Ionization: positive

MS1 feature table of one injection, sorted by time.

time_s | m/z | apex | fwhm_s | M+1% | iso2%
787 | 595.285 | 3.4e1 | 6 | - | -
787 | 693.453 | 3.1e1 | 4 | - | -
787 | 367.370 | 2.4e1 | 5 | - | -
788 | 712.445 | 4.1e1 | 5 | - | -
788 | 742.460 | 3.2e1 | 4 | 53 | -
788 | 926.435 | 1.9e1 | 4 | - | -
788 | 335.256 | 4.2e1 | 8 | - | -
788 | 874.504 | 3.8e1 | 5 | - | -
788 | 891.528 | 3.4e1 | 5 | - | -
788 | 100.011 | 2.0e1 | 10 | - | -
788 | 335.143 | 1.8e1 | 5 | - | -
788 | 383.281 | 1.7e1 | 4 | - | -
789 | 364.334 | 1.9e1 | 5 | - | -
789 | 165.986 | 1.9e1 | 8 | - | -
790 | 140.995 | 3.5e1 | 13 | - | -
793 | 141.958 | 2.7e1 | 9 | - | -
793 | 436.249 | 2.2e1 | 6 | - | -
793 | 385.298 | 1.5e1 | 4 | - | -
794 | 398.323 | 1.4e1 | 3 | - | -
794 | 530.409 | 1.1e1 | 4 | - | -
794 | 493.154 | 3.4e1 | 3 | - | -
794 | 869.496 | 3.3e1 | 3 | - | -
795 | 158.962 | 2.7e1 | 6 | - | -
795 | 182.967 | 2.5e1 | 4 | - | -
795 | 263.236 | 5.5e1 | 4 | - | -
796 | 366.372 | 6.8e1 | 8 | - | -
796 | 491.160 | 6.8e1 | 12 | - | -
796 | 489.157 | 2.6e1 | 5 | - | -
796 | 591.088 | 2.2e1 | 4 | - | -
796 | 223.987 | 1.4e1 | 6 | - | -
796 | 395.079 | 1.2e1 | 3 | - | -
796 | 457.230 | 5.2e1 | 7 | - | -
796 | 482.409 | 1.5e1 | 3 | - | -
797 | 493.160 | 2.6e1 | 5 | - | -
797 | 870.497 | 2.2e1 | 5 | - | -
797 | 100.009 | 1.9e1 | 3 | - | -
797 | 488.162 | 1.5e1 | 4 | - | -
797 | 245.224 | 2.0e1 | 5 | - | -
798 | 110.018 | 2.3e1 | 10 | - | -
798 | 110.015 | 2.4e1 | 7 | - | -
798 | 101.006 | 1.2e1 | 4 | - | -
799 | 113.014 | 3.1e1 | 26 | - | -
800 | 145.959 | 2.1e1 | 2 | - | -
800 | 531.371 | 1.6e1 | 10 | - | -
800 | 184.984 | 5.3e1 | 12 | - | -
801 | 243.883 | 3.0e1 | 11 | - | -
801 | 138.976 | 1.3e1 | 6 | - | -
801 | 113.964 | 2.0e1 | 18 | - | -
802 | 100.013 | 1.6e1 | 4 | - | -
802 | 158.964 | 2.9e1 | 4 | - | -
802 | 368.324 | 2.2e1 | 3 | - | -
802 | 101.068 | 1.9e1 | 16 | - | -
803 | 115.965 | 2.9e1 | 5 | - | -
803 | 350.300 | 1.3e1 | 5 | - | -
804 | 353.265 | 7.0e1 | 4 | - | -
804 | 354.275 | 3.6e1 | 4 | - | -
804 | 110.017 | 2.5e1 | 4 | - | -
804 | 261.218 | 1.8e1 | 7 | - | -
804 | 570.450 | 1.4e1 | 4 | - | -
804 | 254.250 | 1.3e1 | 4 | - | -
806 | 143.958 | 5.3e1 | 29 | - | -
806 | 338.282 | 3.0e1 | 3 | - | -
806 | 158.960 | 2.7e1 | 7 | - | -
807 | 140.996 | 3.2e1 | 3 | - | -
807 | 457.221 | 2.4e1 | 4 | - | -
807 | 182.965 | 2.7e1 | 6 | - | -
807 | 241.886 | 2.2e1 | 5 | - | -
807 | 263.236 | 2.0e1 | 6 | - | -
807 | 137.966 | 1.1e1 | 6 | - | -
808 | 380.327 | 1.2e1 | 4 | - | -
808 | 138.980 | 1.3e1 | 4 | - | -
809 | 112.516 | 3.3e1 | 18 | - | -
809 | 917.501 | 1.3e1 | 3 | - | -
809 | 241.881 | 1.7e1 | 6 | - | -
810 | 100.506 | 4.6e1 | 7 | - | -
811 | 443.323 | 3.4e1 | 3 | - | -
811 | 639.097 | 1.6e1 | 4 | - | -
811 | 491.278 | 3.8e1 | 3 | - | -
811 | 537.179 | 3.6e1 | 4 | - | -
811 | 243.887 | 2.6e1 | 4 | - | -
811 | 917.482 | 2.2e1 | 2 | - | -
812 | 141.983 | 4.1e1 | 6 | - | -
813 | 512.720 | 1.3e1 | 3 | - | -
813 | 367.369 | 1.3e1 | 5 | - | -
813 | 491.269 | 5.5e1 | 3 | - | -
813 | 340.354 | 4.7e1 | 8 | - | -
813 | 165.986 | 1.8e1 | 6 | - | -
814 | 145.951 | 1.9e1 | 7 | - | -
814 | 241.891 | 1.5e1 | 5 | - | -
814 | 473.256 | 4.3e1 | 6 | - | -
815 | 141.953 | 2.2e1 | 5 | - | -
815 | 482.419 | 1.5e1 | 4 | - | -
815 | 529.379 | 3.8e1 | 8 | - | -
815 | 639.110 | 2.9e1 | 3 | - | -
815 | 182.960 | 2.8e1 | 7 | - | -
815 | 270.592 | 2.8e1 | 11 | - | -
815 | 338.270 | 2.0e1 | 4 | - | -
815 | 142.989 | 1.2e1 | 7 | - | -
816 | 473.267 | 5.0e1 | 5 | 26 | -
816 | 578.181 | 4.6e1 | 8 | - | -
816 | 511.225 | 4.2e1 | 4 | - | -
816 | 443.336 | 2.3e1 | 7 | - | -
816 | 580.195 | 2.2e1 | 4 | - | -
816 | 290.608 | 6.6e1 | 15 | 26 | -
816 | 509.281 | 4.1e1 | 5 | - | -
816 | 536.181 | 3.0e1 | 9 | - | -
816 | 532.340 | 2.4e1 | 8 | - | -
816 | 271.590 | 1.6e1 | 7 | - | -
816 | 540.673 | 1.5e1 | 4 | - | -
816 | 272.088 | 1.2e1 | 5 | - | -
817 | 512.227 | 3.2e1 | 9 | - | -
817 | 991.527 | 2.2e1 | 3 | - | -
817 | 1019.417 | 1.6e1 | 5 | - | -
817 | 514.306 | 1.6e1 | 4 | - | -
817 | 780.301 | 1.5e1 | 4 | - | -
817 | 781.327 | 1.3e1 | 6 | - | -
817 | 1505.697 | 1.3e1 | 5 | - | -
817 | 154.965 | 1.3e1 | 5 | - | -
817 | 780.791 | 1.2e1 | 5 | - | -
817 | 987.510 | 3.4e1 | 9 | - | -
817 | 511.713 | 2.4e1 | 4 | - | -
817 | 947.525 | 2.4e1 | 8 | - | -
817 | 893.483 | 2.0e1 | 5 | - | -
817 | 158.964 | 2.0e1 | 8 | - | -
817 | 685.122 | 1.8e1 | 8 | - | -
817 | 1024.446 | 1.5e1 | 6 | - | -
818 | 537.184 | 5.2e1 | 8 | - | -
818 | 781.312 | 1.4e1 | 5 | - | -
818 | 1022.443 | 3.9e1 | 4 | - | -
818 | 538.191 | 3.5e1 | 3 | - | -
818 | 141.985 | 2.5e1 | 8 | - | -
818 | 521.223 | 2.0e1 | 4 | - | -
818 | 291.110 | 2.0e1 | 6 | - | -
818 | 113.961 | 1.7e1 | 5 | - | -
818 | 888.513 | 1.4e1 | 6 | - | -
818 | 512.724 | 1.4e1 | 4 | - | -
819 | 271.092 | 4.7e1 | 8 | - | -
819 | 291.612 | 2.9e1 | 6 | - | -
819 | 918.504 | 2.0e1 | 5 | - | -
819 | 967.537 | 3.3e1 | 6 | - | -
819 | 512.212 | 2.4e1 | 7 | - | -
819 | 537.674 | 1.2e1 | 3 | - | -
819 | 138.975 | 1.1e1 | 6 | - | -
820 | 491.272 | 3.2e1 | 4 | - | -
820 | 292.107 | 1.8e1 | 7 | - | -
820 | 988.522 | 1.7e1 | 9 | - | -
820 | 184.983 | 4.4e1 | 4 | - | -
820 | 182.964 | 2.8e1 | 5 | - | -
822 | 491.168 | 2.3e1 | 5 | - | -
822 | 918.498 | 2.2e1 | 2 | - | -
823 | 578.188 | 3.0e1 | 4 | - | -
823 | 158.960 | 2.1e1 | 6 | - | -
823 | 541.175 | 5.0e1 | 5 | - | -
823 | 186.979 | 2.9e1 | 6 | - | -
823 | 113.966 | 2.0e1 | 4 | - | -
824 | 140.997 | 3.5e1 | 10 | - | -
824 | 263.236 | 3.5e1 | 7 | - | -
824 | 319.298 | 1.3e1 | 4 | - | -
824 | 113.016 | 3.3e1 | 19 | - | -
824 | 304.969 | 2.6e1 | 3 | - | -
824 | 639.103 | 1.6e1 | 4 | - | -
825 | 277.215 | 3.8e1 | 3 | - | -
825 | 506.235 | 1.3e1 | 6 | - | -
826 | 376.319 | 1.4e1 | 4 | - | -
826 | 112.516 | 3.4e1 | 9 | - | -
826 | 487.354 | 1.2e1 | 5 | - | -
827 | 100.012 | 2.1e1 | 9 | - | -
828 | 143.961 | 6.3e1 | 24 | - | -
828 | 141.982 | 3.3e1 | 5 | - | -
828 | 742.461 | 1.8e1 | 5 | - | -
828 | 377.321 | 1.6e1 | 5 | - | -
828 | 101.505 | 1.2e1 | 12 | - | -
829 | 111.520 | 6.2e1 | 59 | - | -
829 | 184.983 | 5.7e1 | 5 | - | -
829 | 115.965 | 3.2e1 | 47 | - | -
829 | 182.959 | 2.9e1 | 8 | - | -
829 | 101.007 | 1.2e1 | 7 | - | -
830 | 422.373 | 1.8e1 | 4 | - | -
830 | 466.405 | 1.3e1 | 4 | - | -
830 | 341.354 | 2.5e1 | 6 | - | -
830 | 284.907 | 1.7e1 | 12 | - | -
830 | 790.568 | 1.5e1 | 4 | - | -
830 | 113.962 | 1.4e1 | 8 | - | -
830 | 137.959 | 1.3e1 | 6 | - | -
831 | 468.384 | 2.8e1 | 7 | - | -
831 | 117.961 | 1.4e1 | 4 | - | -
831 | 517.372 | 1.3e1 | 5 | - | -
831 | 491.161 | 2.4e1 | 6 | - | -
831 | 473.338 | 2.1e1 | 5 | - | -
831 | 447.243 | 1.9e1 | 6 | - | -
832 | 280.262 | 4.2e1 | 3 | - | -
832 | 438.378 | 2.5e1 | 4 | - | -
832 | 223.983 | 1.8e1 | 7 | - | -
832 | 263.235 | 3.2e1 | 8 | - | -
833 | 186.976 | 2.9e1 | 8 | - | -
833 | 114.015 | 1.2e1 | 7 | - | -
833 | 142.987 | 2.2e1 | 10 | - | -
834 | 111.518 | 5.3e1 | 9 | - | -
834 | 112.516 | 3.9e1 | 20 | - | -
834 | 385.284 | 2.1e1 | 4 | - | -
834 | 141.985 | 3.1e1 | 7 | - | -
834 | 394.347 | 2.5e1 | 5 | - | -
835 | 337.267 | 5.0e1 | 5 | 30 | -
835 | 408.363 | 4.1e1 | 5 | - | -
835 | 101.068 | 2.3e1 | 10 | - | -
835 | 101.004 | 1.2e1 | 6 | - | -
835 | 184.983 | 5.7e1 | 4 | - | -
835 | 491.167 | 2.2e1 | 6 | - | -
835 | 154.973 | 1.4e1 | 2 | - | -
836 | 143.963 | 5.3e1 | 4 | - | -
836 | 243.884 | 4.9e1 | 29 | - | -
836 | 493.164 | 1.4e1 | 7 | - | -
836 | 138.978 | 1.3e1 | 5 | - | -
836 | 256.916 | 1.7e1 | 9 | - | -
837 | 658.494 | 1.4e1 | 3 | - | -
838 | 158.961 | 2.2e1 | 19 | - | -
838 | 101.505 | 1.7e1 | 4 | - | -
839 | 142.992 | 1.8e1 | 7 | - | -
840 | 184.985 | 6.6e1 | 12 | - | -
840 | 614.466 | 1.5e1 | 5 | - | -
840 | 156.989 | 1.4e1 | 6 | - | -
840 | 834.592 | 1.3e1 | 5 | - | -
841 | 117.958 | 1.3e1 | 8 | - | -
841 | 154.971 | 1.2e1 | 3 | - | -
841 | 417.237 | 4.4e1 | 3 | - | -
842 | 145.950 | 2.5e1 | 7 | - | -
842 | 550.377 | 2.2e1 | 4 | - | -
842 | 113.966 | 1.6e1 | 6 | - | -
842 | 101.070 | 2.1e1 | 9 | - | -
842 | 600.415 | 2.0e1 | 3 | - | -
842 | 101.506 | 1.2e1 | 5 | - | -
843 | 245.880 | 1.7e1 | 4 | - | -
844 | 186.980 | 2.8e1 | 5 | - | -
845 | 140.995 | 4.7e1 | 9 | - | -
845 | 145.954 | 2.1e1 | 7 | - | -
845 | 443.320 | 1.4e1 | 7 | - | -
845 | 540.433 | 1.3e1 | 7 | - | -
846 | 223.988 | 2.0e1 | 11 | - | -
846 | 790.584 | 1.8e1 | 8 | - | -
847 | 337.273 | 7.1e1 | 10 | - | -
847 | 143.957 | 6.0e1 | 11 | - | -
847 | 355.278 | 5.6e1 | 4 | - | -
847 | 113.014 | 3.5e1 | 17 | - | -
847 | 182.961 | 2.9e1 | 3 | - | -
848 | 417.234 | 4.3e1 | 4 | - | -
848 | 487.349 | 1.4e1 | 5 | - | -
848 | 144.979 | 1.7e1 | 4 | - | -
848 | 438.384 | 1.4e1 | 5 | - | -
848 | 286.910 | 1.2e1 | 6 | - | -
849 | 112.514 | 3.2e1 | 5 | - | -
849 | 142.993 | 2.1e1 | 2 | - | -
851 | 333.144 | 4.8e1 | 5 | - | -
851 | 397.374 | 4.7e1 | 6 | - | -
851 | 101.073 | 2.9e1 | 2 | - | -
851 | 243.209 | 2.8e1 | 4 | - | -
851 | 453.393 | 1.6e1 | 4 | - | -
851 | 377.322 | 1.2e1 | 5 | - | -
851 | 261.217 | 6.6e1 | 3 | - | -
851 | 123.117 | 2.4e1 | 4 | - | -
851 | 195.136 | 2.1e1 | 3 | - | -
851 | 611.357 | 2.1e1 | 2 | - | -
851 | 109.100 | 1.5e1 | 5 | - | -
852 | 182.965 | 3.0e1 | 4 | - | -
852 | 338.333 | 1.8e1 | 5 | - | -
853 | 1045.598 | 2.8e1 | 3 | - | -
853 | 158.960 | 1.8e1 | 6 | - | -
854 | 113.016 | 3.0e1 | 7 | - | -
854 | 749.419 | 4.4e1 | 5 | 48 | -
854 | 269.076 | 1.7e1 | 4 | - | -
854 | 272.083 | 1.6e1 | 4 | - | -
854 | 110.016 | 1.3e1 | 5 | - | -
855 | 271.187 | 6.7e1 | 4 | - | -
855 | 767.380 | 5.3e1 | 7 | 73 | -
855 | 741.404 | 5.3e1 | 5 | - | -
855 | 273.078 | 4.6e1 | 4 | - | -
855 | 806.378 | 3.4e1 | 3 | - | -
855 | 465.308 | 2.3e1 | 5 | - | -
855 | 1095.133 | 2.2e1 | 4 | 78 | -
855 | 261.221 | 1.8e1 | 4 | - | -
855 | 385.692 | 5.3e1 | 5 | - | -
855 | 587.346 | 2.5e1 | 4 | - | -
855 | 513.392 | 2.3e1 | 5 | - | -
855 | 833.317 | 1.6e1 | 4 | - | -
855 | 165.983 | 1.6e1 | 6 | - | -
856 | 815.378 | 3.9e1 | 5 | - | -
856 | 867.307 | 3.4e1 | 4 | - | -
856 | 765.389 | 3.3e1 | 4 | - | -
856 | 489.347 | 2.0e1 | 4 | - | -
856 | 145.953 | 1.8e1 | 3 | - | -
856 | 101.071 | 2.2e1 | 7 | - | -
857 | 101.010 | 1.2e1 | 8 | - | -
858 | 386.184 | 3.4e1 | 6 | - | -
858 | 417.237 | 2.6e1 | 15 | - | -
858 | 764.373 | 2.6e1 | 5 | 59 | -
858 | 569.334 | 1.9e1 | 5 | - | -
858 | 165.993 | 1.7e1 | 5 | - | -
858 | 433.238 | 6.6e1 | 6 | - | -
858 | 353.269 | 3.4e1 | 4 | - | -
858 | 397.370 | 2.2e1 | 4 | - | -
859 | 337.271 | 6.4e1 | 9 | - | -
859 | 815.367 | 4.7e1 | 3 | 52 | -
859 | 806.360 | 3.0e1 | 4 | - | -
859 | 110.015 | 1.4e1 | 5 | - | -
859 | 738.915 | 1.4e1 | 3 | - | -
859 | 182.190 | 1.3e1 | 6 | - | -
859 | 101.507 | 1.2e1 | 9 | - | -
859 | 561.324 | 2.4e1 | 3 | - | -
859 | 834.599 | 1.2e1 | 3 | - | -
860 | 672.415 | 6.8e1 | 3 | - | -
860 | 573.383 | 5.9e1 | 6 | - | -
860 | 673.404 | 3.1e1 | 4 | - | -
860 | 317.212 | 3.0e1 | 4 | - | -
860 | 407.273 | 1.7e1 | 3 | - | -
860 | 581.398 | 4.2e1 | 4 | 35 | -
860 | 598.396 | 2.3e1 | 4 | - | -
860 | 142.992 | 1.9e1 | 4 | - | -
861 | 365.237 | 1.5e1 | 4 | - | -
861 | 448.249 | 1.3e1 | 2 | - | -
861 | 113.964 | 1.3e1 | 6 | - | -
862 | 140.995 | 4.6e1 | 18 | - | -
862 | 112.515 | 3.1e1 | 6 | - | -
862 | 243.880 | 5.0e1 | 7 | - | -
863 | 115.966 | 2.6e1 | 23 | - | -
863 | 445.312 | 1.2e1 | 4 | - | -
863 | 284.911 | 2.4e1 | 13 | - | -
863 | 142.989 | 2.1e1 | 3 | - | -
864 | 186.979 | 3.5e1 | 8 | - | -
864 | 113.017 | 3.0e1 | 7 | - | -
864 | 145.951 | 2.1e1 | 5 | - | -
865 | 145.955 | 3.1e1 | 5 | - | -
865 | 101.067 | 2.1e1 | 5 | - | -
865 | 137.958 | 1.1e1 | 3 | - | -
866 | 143.960 | 6.5e1 | 21 | - | -
866 | 110.014 | 1.3e1 | 13 | - | -
867 | 182.965 | 4.4e1 | 5 | - | -
867 | 182.193 | 1.4e1 | 3 | - | -
867 | 408.355 | 1.2e1 | 4 | - | -
867 | 466.425 | 2.2e1 | 4 | - | -
867 | 117.960 | 1.2e1 | 3 | - | -
868 | 243.882 | 5.9e1 | 4 | - | -
868 | 378.358 | 2.3e1 | 6 | - | -
868 | 184.985 | 7.1e1 | 26 | - | -
869 | 113.014 | 3.3e1 | 16 | - | -
869 | 100.012 | 1.9e1 | 20 | - | -
869 | 540.187 | 3.4e1 | 4 | - | -
869 | 165.986 | 1.5e1 | 5 | - | -
870 | 338.338 | 2.7e1 | 5 | - | -
870 | 302.972 | 1.4e1 | 5 | - | -
870 | 966.510 | 1.1e1 | 2 | - | -
870 | 312.259 | 2.6e1 | 3 | - | -
871 | 101.072 | 3.1e1 | 13 | - | -
871 | 145.952 | 2.2e1 | 7 | - | -
871 | 528.315 | 1.6e1 | 5 | - | -
871 | 578.169 | 1.6e1 | 4 | - | -
871 | 542.183 | 2.0e1 | 7 | - | -
871 | 326.162 | 1.3e1 | 5 | - | -
872 | 367.186 | 5.9e1 | 3 | 20 | -
872 | 397.376 | 2.5e1 | 2 | - | -
872 | 353.322 | 2.1e1 | 3 | - | -
872 | 613.209 | 1.6e1 | 5 | - | -
872 | 628.485 | 1.6e1 | 4 | - | -
872 | 313.908 | 1.3e1 | 4 | - | -
873 | 182.963 | 3.1e1 | 10 | - | -
873 | 506.248 | 3.3e1 | 5 | - | -
873 | 186.982 | 3.2e1 | 6 | - | -
874 | 243.886 | 5.3e1 | 10 | - | -
874 | 685.107 | 2.7e1 | 4 | - | -
874 | 449.253 | 2.6e1 | 4 | - | -
874 | 158.961 | 1.3e1 | 5 | - | -
874 | 540.178 | 4.4e1 | 5 | - | -
874 | 313.900 | 1.3e1 | 5 | - | -
875 | 537.178 | 1.9e1 | 3 | - | -
875 | 580.563 | 1.7e1 | 7 | - | -
875 | 284.908 | 1.8e1 | 5 | - | -
875 | 564.540 | 1.4e1 | 5 | - | -
875 | 658.495 | 1.3e1 | 5 | - | -
875 | 520.472 | 1.3e1 | 2 | - | -
876 | 141.985 | 3.5e1 | 5 | - | -
876 | 302.977 | 2.5e1 | 8 | - | -
876 | 100.012 | 2.2e1 | 6 | - | -
876 | 101.007 | 1.4e1 | 7 | - | -
877 | 101.068 | 2.6e1 | 6 | - | -
877 | 511.215 | 1.8e1 | 7 | - | -
877 | 580.558 | 1.8e1 | 4 | - | -
877 | 570.464 | 1.6e1 | 4 | - | -
877 | 512.210 | 1.4e1 | 5 | - | -
878 | 271.092 | 6.7e1 | 16 | - | -
878 | 987.503 | 2.7e1 | 4 | - | -
878 | 271.590 | 2.1e1 | 5 | - | -
878 | 269.090 | 1.6e1 | 5 | - | -
878 | 578.559 | 1.2e1 | 4 | - | -
878 | 337.272 | 1.9e1 | 8 | - | -
878 | 622.604 | 1.5e1 | 4 | - | -
879 | 291.099 | 1.5e1 | 3 | - | -
879 | 608.577 | 1.4e1 | 2 | - | -
879 | 606.580 | 1.4e1 | 8 | - | -
879 | 965.520 | 7.1e1 | 10 | 59 | -
879 | 506.250 | 5.6e1 | 18 | - | -
879 | 312.259 | 4.4e1 | 6 | - | -
879 | 270.597 | 3.4e1 | 4 | - | -
